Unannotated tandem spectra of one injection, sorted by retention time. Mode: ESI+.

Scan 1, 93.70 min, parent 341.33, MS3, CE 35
> 120.993   25
> 135.259   14
> 148.977   6
> 158.358   4
> 159.317   8
> 160.918   9
> 163.202   11
> 173.270   19
> 177.136   9
> 186.977   19
> 233.249   100
> 235.361   15
> 239.119   8
> 251.330   87
> 256.986   9
> 259.043   5
> 285.507   3
> 323.421   28

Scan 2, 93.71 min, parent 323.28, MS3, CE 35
> 113.059   5
> 154.956   11
> 163.231   6
> 166.954   7
> 169.034   42
> 183.132   28
> 185.056   5
> 197.379   6
> 205.366   5
> 222.959   4
> 225.437   9
> 245.311   17
> 247.213   52
> 269.279   4
> 279.169   8
> 295.397   10
> 296.256   6
> 305.252   100

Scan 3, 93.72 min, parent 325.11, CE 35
> 212.991   5
> 229.161   3
> 247.285   14
> 252.820   22
> 258.882   20
> 265.082   9
> 268.271   40
> 269.240   100
> 271.103   8
> 288.781   61
> 307.098   24

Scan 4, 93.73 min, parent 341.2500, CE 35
> 107.077   3
> 116.932   4
> 143.043   4
> 148.983   4
> 156.938   5
> 158.968   5
> 169.010   5
> 173.006   9
> 211.186   3
> 247.253   7
> 305.241   7
> 323.309   100

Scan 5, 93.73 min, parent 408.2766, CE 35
> 145.122   6
> 155.079   11
> 160.949   5
> 209.249   15
> 221.069   18
> 237.156   27
> 257.193   11
> 261.185   18
> 265.237   47
> 271.199   6
> 318.858   29
> 341.155   23
> 343.255   10
> 348.223   18
> 367.253   6
> 388.374   16
> 390.336   100
> 391.283   12

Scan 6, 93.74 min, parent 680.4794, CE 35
> 290.888   43
> 486.933   23
> 491.953   33
> 492.820   62
> 517.800   26
> 523.258   40
> 582.649   22
> 587.515   47
> 593.252   41
> 620.917   24
> 624.630   40
> 627.052   100
> 631.125   20
> 635.652   59
> 638.460   46
> 644.416   42
> 645.199   23
> 648.741   29

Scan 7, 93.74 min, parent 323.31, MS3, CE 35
> 113.061   20
> 117.014   24
> 153.044   37
> 163.385   19
> 169.070   100
> 183.088   37
> 225.247   16
> 237.269   15
> 241.294   19
> 245.262   35
> 247.133   58
> 277.359   39
> 278.113   25
> 281.341   56
> 283.559   15
> 295.559   35
> 303.349   22
> 305.267   87

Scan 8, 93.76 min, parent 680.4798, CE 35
> 316.206   100
> 414.413   72
> 663.215   60

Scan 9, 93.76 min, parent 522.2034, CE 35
> 228.125   21
> 355.180   9
> 378.252   24
> 385.125   25
> 401.285   27
> 419.131   12
> 461.708   75
> 463.468   13
> 465.561   20
> 478.060   7
> 481.042   15
> 486.443   21
> 491.462   18
> 494.419   6
> 504.530   100

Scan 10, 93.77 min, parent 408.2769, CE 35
> 156.937   14
> 168.873   12
> 183.070   17
> 217.154   10
> 223.132   15
> 251.072   10
> 265.210   19
> 281.125   11
> 286.952   37
> 341.419   20
> 343.307   22
> 352.209   15
> 355.437   52
> 359.147   74
> 359.940   10
> 372.713   100
> 373.423   11
> 391.281   10

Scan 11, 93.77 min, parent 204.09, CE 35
> 95.909   21
> 113.933   69
> 126.023   22
> 137.952   29
> 143.958   14
> 150.044   11
> 156.053   24
> 167.987   100
> 186.051   32

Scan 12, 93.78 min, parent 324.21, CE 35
> 268.165   100
> 306.215   3

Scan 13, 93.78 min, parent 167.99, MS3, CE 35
> 100.297   8
> 110.026   46
> 126.097   74
> 127.085   5
> 138.144   31
> 140.100   6
> 144.888   6
> 150.044   100

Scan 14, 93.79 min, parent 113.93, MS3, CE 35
> 95.936   100

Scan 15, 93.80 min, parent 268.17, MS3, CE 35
> 212.080   100
> 252.032   6

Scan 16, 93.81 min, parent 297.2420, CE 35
> 138.893   3
> 197.156   7
> 221.028   4
> 239.261   13
> 279.245   100

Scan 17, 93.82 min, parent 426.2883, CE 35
> 177.053   11
> 202.974   23
> 254.289   16
> 263.060   10
> 267.044   14
> 274.125   9
> 285.272   11
> 328.379   13
> 339.285   37
> 361.011   30
> 368.434   9
> 385.197   18
> 390.948   71
> 395.657   13
> 398.659   10
> 407.445   27
> 408.310   100
> 409.306   25

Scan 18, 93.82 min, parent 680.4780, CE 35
> 326.996   27
> 339.022   15
> 398.013   27
> 515.490   23
> 526.700   35
> 565.355   44
> 577.669   15
> 588.494   43
> 613.249   14
> 619.444   13
> 622.092   15
> 631.690   47
> 633.879   14
> 636.501   19
> 645.297   49
> 649.634   27
> 662.204   100
> 663.512   16

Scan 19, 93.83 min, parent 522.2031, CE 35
> 182.190   9
> 257.191   51
> 270.053   11
> 325.016   45
> 327.223   43
> 360.328   11
> 362.406   43
> 374.288   13
> 376.105   30
> 386.267   14
> 395.255   11
> 433.156   31
> 455.478   11
> 473.915   37
> 486.738   24
> 490.138   22
> 503.447   16
> 504.387   100

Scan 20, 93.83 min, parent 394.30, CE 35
> 173.169   15
> 181.081   14
> 221.009   14
> 264.927   26
> 304.088   18
> 341.159   32
> 349.840   14
> 359.308   35
> 366.168   32
> 377.149   100

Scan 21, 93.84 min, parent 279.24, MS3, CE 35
> 85.117   6
> 94.902   8
> 97.009   16
> 108.861   7
> 124.948   7
> 136.887   7
> 147.116   9
> 149.185   8
> 153.139   12
> 169.003   27
> 183.057   27
> 197.012   7
> 201.377   9
> 203.287   19
> 221.217   100
> 237.114   25
> 243.214   13
> 261.240   77

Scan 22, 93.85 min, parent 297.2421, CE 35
> 139.054   4
> 197.009   4
> 237.193   3
> 239.175   12
> 279.162   100

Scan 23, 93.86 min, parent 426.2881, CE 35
> 188.895   5
> 195.180   8
> 258.028   9
> 260.749   6
> 263.278   10
> 281.049   15
> 283.298   6
> 314.303   9
> 366.677   6
> 375.356   5
> 380.265   6
> 381.779   15
> 390.231   19
> 390.942   7
> 396.165   5
> 408.197   100
> 409.312   32
> 410.276   10

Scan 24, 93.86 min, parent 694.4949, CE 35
> 607.157   4
> 663.452   100

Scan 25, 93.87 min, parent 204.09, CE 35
> 95.880   20
> 113.953   84
> 126.025   23
> 137.986   32
> 143.980   17
> 150.021   10
> 156.040   21
> 167.919   100
> 186.058   36

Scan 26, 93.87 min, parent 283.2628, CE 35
> 94.995   4
> 100.873   7
> 109.044   9
> 120.985   14
> 135.098   10
> 137.077   4
> 149.138   4
> 171.209   5
> 177.137   7
> 191.071   4
> 199.031   5
> 210.823   5
> 225.167   8
> 227.105   4
> 239.073   4
> 241.155   5
> 247.227   42
> 265.225   100

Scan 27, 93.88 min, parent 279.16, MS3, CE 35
> 95.076   23
> 96.681   10
> 106.711   9
> 108.974   18
> 110.967   19
> 121.001   32
> 122.661   13
> 133.122   12
> 136.763   9
> 161.133   9
> 169.022   24
> 178.927   13
> 183.154   36
> 203.312   66
> 221.307   100
> 237.264   55
> 243.267   11
> 261.106   49

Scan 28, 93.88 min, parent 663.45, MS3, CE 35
> 495.415   4
> 551.322   50
> 607.354   100

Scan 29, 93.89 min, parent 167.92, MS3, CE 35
> 108.773   6
> 109.735   75
> 122.044   9
> 126.063   89
> 126.868   12
> 138.098   10
> 142.198   8
> 150.071   100

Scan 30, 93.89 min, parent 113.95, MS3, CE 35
> 95.855   100

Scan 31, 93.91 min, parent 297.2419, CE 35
> 138.972   5
> 197.072   6
> 239.239   11
> 261.263   5
> 279.247   100

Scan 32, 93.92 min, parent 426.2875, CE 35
> 214.964   100
> 264.144   33
> 288.727   34
> 357.258   58
> 398.137   19
> 403.227   43
> 408.302   47

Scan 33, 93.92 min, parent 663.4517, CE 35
> 495.456   4
> 551.484   49
> 604.010   5
> 606.287   4
> 607.395   100

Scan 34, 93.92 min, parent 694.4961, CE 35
> 607.307   8
> 663.374   100
> 676.563   3

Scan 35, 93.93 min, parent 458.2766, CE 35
> 143.145   7
> 160.962   7
> 188.827   7
> 202.837   9
> 286.199   7
> 312.081   12
> 315.002   6
> 326.190   11
> 357.254   7
> 377.069   10
> 398.472   9
> 409.397   7
> 412.217   15
> 422.486   14
> 427.185   20
> 440.047   100
> 440.716   19
> 441.383   38

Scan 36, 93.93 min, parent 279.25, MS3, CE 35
> 97.032   12
> 98.890   7
> 108.644   6
> 121.071   9
> 124.833   6
> 139.115   8
> 168.976   18
> 175.002   6
> 183.165   20
> 196.758   6
> 203.155   7
> 219.387   8
> 221.241   100
> 223.219   9
> 235.259   10
> 237.261   31
> 243.124   23
> 261.152   44

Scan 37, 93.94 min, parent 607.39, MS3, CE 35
> 495.371   24
> 551.344   100

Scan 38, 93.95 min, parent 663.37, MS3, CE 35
> 495.365   5
> 551.320   29
> 607.402   100

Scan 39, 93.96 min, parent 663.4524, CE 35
> 551.428   59
> 607.347   100

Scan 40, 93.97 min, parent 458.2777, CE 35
> 181.191   11
> 192.917   5
> 203.975   18
> 204.933   6
> 226.078   11
> 269.216   8
> 297.997   6
> 311.231   16
> 343.242   7
> 373.725   10
> 391.161   13
> 394.995   8
> 409.125   13
> 411.236   7
> 426.325   15
> 427.109   6
> 430.514   9
> 440.166   100

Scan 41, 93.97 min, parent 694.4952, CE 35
> 607.440   8
> 663.436   100

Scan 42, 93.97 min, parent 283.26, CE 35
> 94.920   12
> 100.976   9
> 108.905   6
> 123.086   7
> 124.897   4
> 134.967   24
> 149.099   8
> 153.066   4
> 169.195   3
> 171.163   5
> 177.143   6
> 199.144   4
> 225.027   11
> 229.077   8
> 247.261   55
> 265.215   100

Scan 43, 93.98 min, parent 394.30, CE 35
> 179.889   100
> 196.019   29
> 228.970   72
> 235.101   92
> 240.181   87
> 316.249   71
> 329.172   97
> 375.889   53

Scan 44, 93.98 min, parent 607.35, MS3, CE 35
> 495.317   29
> 551.395   100

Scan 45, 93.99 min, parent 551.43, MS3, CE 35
> 495.338   100

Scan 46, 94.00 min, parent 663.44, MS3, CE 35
> 495.221   4
> 551.393   45
> 607.375   100

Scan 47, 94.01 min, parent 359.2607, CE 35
> 247.231   4
> 251.248   34
> 315.248   5
> 323.372   5
> 341.253   100

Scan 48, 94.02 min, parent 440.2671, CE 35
> 139.012   23
> 173.123   31
> 184.973   20
> 187.048   20
> 195.140   71
> 243.139   20
> 277.318   25
> 325.297   20
> 327.204   18
> 339.255   100
> 353.109   23
> 369.201   65
> 379.962   50
> 384.459   74
> 386.885   48
> 403.396   18
> 404.896   71
> 422.083   50

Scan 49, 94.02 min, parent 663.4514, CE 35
> 495.244   6
> 551.348   52
> 607.367   100

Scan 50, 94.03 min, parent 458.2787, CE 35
> 162.982   10
> 237.093   13
> 285.137   11
> 331.284   23
> 367.402   33
> 391.158   24
> 395.118   10
> 403.435   15
> 405.183   24
> 421.394   16
> 422.406   18
> 423.267   17
> 424.009   13
> 426.150   9
> 427.389   15
> 428.256   14
> 440.185   64
> 441.107   100

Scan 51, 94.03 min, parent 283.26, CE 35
> 95.007   4
> 97.084   6
> 100.880   4
> 109.037   9
> 121.033   11
> 123.022   5
> 134.963   12
> 138.991   4
> 148.915   7
> 177.176   10
> 191.154   9
> 225.082   9
> 229.022   3
> 237.196   4
> 242.114   6
> 247.141   85
> 265.170   100
> 273.810   7

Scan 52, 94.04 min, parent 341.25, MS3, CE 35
> 108.900   12
> 118.664   9
> 121.060   8
> 135.033   13
> 144.856   15
> 159.150   7
> 169.344   12
> 171.320   12
> 173.036   9
> 186.785   12
> 201.082   10
> 224.253   9
> 233.314   59
> 247.316   9
> 251.246   100
> 279.511   7
> 302.703   13
> 323.213   72

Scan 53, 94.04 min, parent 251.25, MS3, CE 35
> 82.857   98
> 93.015   20
> 95.065   28
> 110.976   21
> 112.975   41
> 121.113   74
> 135.113   80
> 163.034   100
> 233.548   32

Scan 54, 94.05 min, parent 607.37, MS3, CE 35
> 495.207   28
> 551.372   100

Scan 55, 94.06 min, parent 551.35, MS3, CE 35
> 495.388   100

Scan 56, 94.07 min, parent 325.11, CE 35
> 144.838   5
> 162.941   9
> 247.303   5
> 258.870   6
> 268.238   100
> 269.218   62
> 270.995   12
> 288.153   4
> 288.856   60
> 306.786   8

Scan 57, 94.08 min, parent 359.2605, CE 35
> 233.154   3
> 247.132   8
> 251.286   39
> 265.312   16
> 341.241   100

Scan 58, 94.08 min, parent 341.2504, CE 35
> 121.040   4
> 158.963   4
> 169.085   5
> 173.071   6
> 183.135   3
> 211.171   5
> 247.254   5
> 305.225   6
> 323.242   100

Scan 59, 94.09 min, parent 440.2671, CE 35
> 171.001   10
> 218.866   13
> 245.264   20
> 253.216   12
> 319.678   15
> 321.170   14
> 351.111   14
> 353.260   17
> 369.265   23
> 380.829   16
> 384.080   21
> 386.920   12
> 392.363   12
> 404.277   12
> 405.112   12
> 412.082   14
> 421.388   42
> 422.355   100

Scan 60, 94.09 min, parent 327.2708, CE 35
> 111.138   12
> 145.053   6
> 200.164   27
> 228.148   12
> 310.310   100

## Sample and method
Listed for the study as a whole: food metagenome, blank sample
MS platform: LTQ-FT (Thermo Fisher Scientific)
Run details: organism: food metagenome; food: Honey
Study: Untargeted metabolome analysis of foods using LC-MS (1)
